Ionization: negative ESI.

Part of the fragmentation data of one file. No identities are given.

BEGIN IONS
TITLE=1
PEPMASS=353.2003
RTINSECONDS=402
96.960 150
353.200 999
END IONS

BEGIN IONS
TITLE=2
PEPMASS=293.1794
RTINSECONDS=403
96.960 999
293.180 655
END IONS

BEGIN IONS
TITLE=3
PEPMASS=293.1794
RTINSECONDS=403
96.960 999
293.180 628
END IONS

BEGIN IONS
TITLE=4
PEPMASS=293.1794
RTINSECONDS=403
96.960 999
293.179 661
END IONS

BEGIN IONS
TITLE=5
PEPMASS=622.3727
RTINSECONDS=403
622.373 999
END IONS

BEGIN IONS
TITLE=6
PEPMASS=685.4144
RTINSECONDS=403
658.396 999
659.399 396
660.393 404
661.396 134
685.414 226
END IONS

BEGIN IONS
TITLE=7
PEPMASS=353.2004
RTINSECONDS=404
96.960 72
353.201 999
END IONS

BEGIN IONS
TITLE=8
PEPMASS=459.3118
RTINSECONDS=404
323.223 881
459.312 999
END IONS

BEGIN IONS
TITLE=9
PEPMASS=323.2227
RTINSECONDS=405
279.233 999
323.223 542
END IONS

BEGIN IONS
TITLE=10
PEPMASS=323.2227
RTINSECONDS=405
323.223 999
END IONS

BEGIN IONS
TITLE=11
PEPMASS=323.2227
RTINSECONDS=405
279.233 999
323.224 100
END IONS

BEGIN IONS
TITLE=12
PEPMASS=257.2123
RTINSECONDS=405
211.207 572
257.212 999
END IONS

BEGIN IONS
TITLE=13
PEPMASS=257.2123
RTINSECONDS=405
211.207 500
257.212 999
END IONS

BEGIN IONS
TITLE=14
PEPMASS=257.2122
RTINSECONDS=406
257.212 999
END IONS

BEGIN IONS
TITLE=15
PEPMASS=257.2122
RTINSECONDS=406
211.207 311
257.212 999
END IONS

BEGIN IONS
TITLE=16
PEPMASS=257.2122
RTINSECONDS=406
211.207 285
257.213 999
END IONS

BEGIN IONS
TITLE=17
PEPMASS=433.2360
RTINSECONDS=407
433.236 999
END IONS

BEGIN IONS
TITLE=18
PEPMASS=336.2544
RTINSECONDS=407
74.025 531
336.255 999
END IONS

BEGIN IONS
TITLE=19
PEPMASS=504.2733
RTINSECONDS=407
504.274 999
END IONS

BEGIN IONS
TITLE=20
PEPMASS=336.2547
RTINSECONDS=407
336.255 999
END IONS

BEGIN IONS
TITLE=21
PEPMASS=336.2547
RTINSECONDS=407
74.025 539
336.255 999
END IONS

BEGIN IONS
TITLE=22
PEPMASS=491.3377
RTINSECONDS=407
445.333 830
491.334 999
END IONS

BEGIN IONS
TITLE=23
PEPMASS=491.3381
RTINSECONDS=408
491.338 999
END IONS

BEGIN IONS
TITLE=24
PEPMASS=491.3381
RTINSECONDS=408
445.333 694
491.334 999
END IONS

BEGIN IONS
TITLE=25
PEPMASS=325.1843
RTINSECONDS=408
152.996 57
325.185 999
END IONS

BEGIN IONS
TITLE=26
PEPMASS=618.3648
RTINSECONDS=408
618.365 999
END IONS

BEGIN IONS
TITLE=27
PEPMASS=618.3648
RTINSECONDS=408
72.993 199
86.025 47
130.051 84
618.365 999
END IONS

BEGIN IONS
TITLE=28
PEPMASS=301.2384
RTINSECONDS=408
72.993 368
301.239 999
END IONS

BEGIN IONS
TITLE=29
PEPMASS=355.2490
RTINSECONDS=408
355.249 999
END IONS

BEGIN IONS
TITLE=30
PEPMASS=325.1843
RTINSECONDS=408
152.996 65
325.185 999
END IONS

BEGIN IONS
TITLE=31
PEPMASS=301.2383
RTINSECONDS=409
72.993 172
301.239 999
END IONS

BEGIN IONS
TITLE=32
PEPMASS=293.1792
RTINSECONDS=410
96.960 238
293.180 999
END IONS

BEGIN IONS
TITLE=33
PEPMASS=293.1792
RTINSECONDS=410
96.960 221
293.180 999
END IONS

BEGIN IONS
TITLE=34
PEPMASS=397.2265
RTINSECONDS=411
96.960 161
397.227 999
END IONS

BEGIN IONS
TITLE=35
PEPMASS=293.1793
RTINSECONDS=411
293.179 999
END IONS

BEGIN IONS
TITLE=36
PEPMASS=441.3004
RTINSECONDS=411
441.301 999
END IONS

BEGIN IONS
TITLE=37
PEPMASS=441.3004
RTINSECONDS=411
96.960 999
379.301 145
397.313 171
423.292 111
END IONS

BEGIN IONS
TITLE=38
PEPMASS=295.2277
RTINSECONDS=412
295.228 999
END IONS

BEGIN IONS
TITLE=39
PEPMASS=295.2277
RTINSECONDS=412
295.178 275
295.228 999
END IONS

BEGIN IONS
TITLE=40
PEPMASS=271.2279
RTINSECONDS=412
271.228 999
END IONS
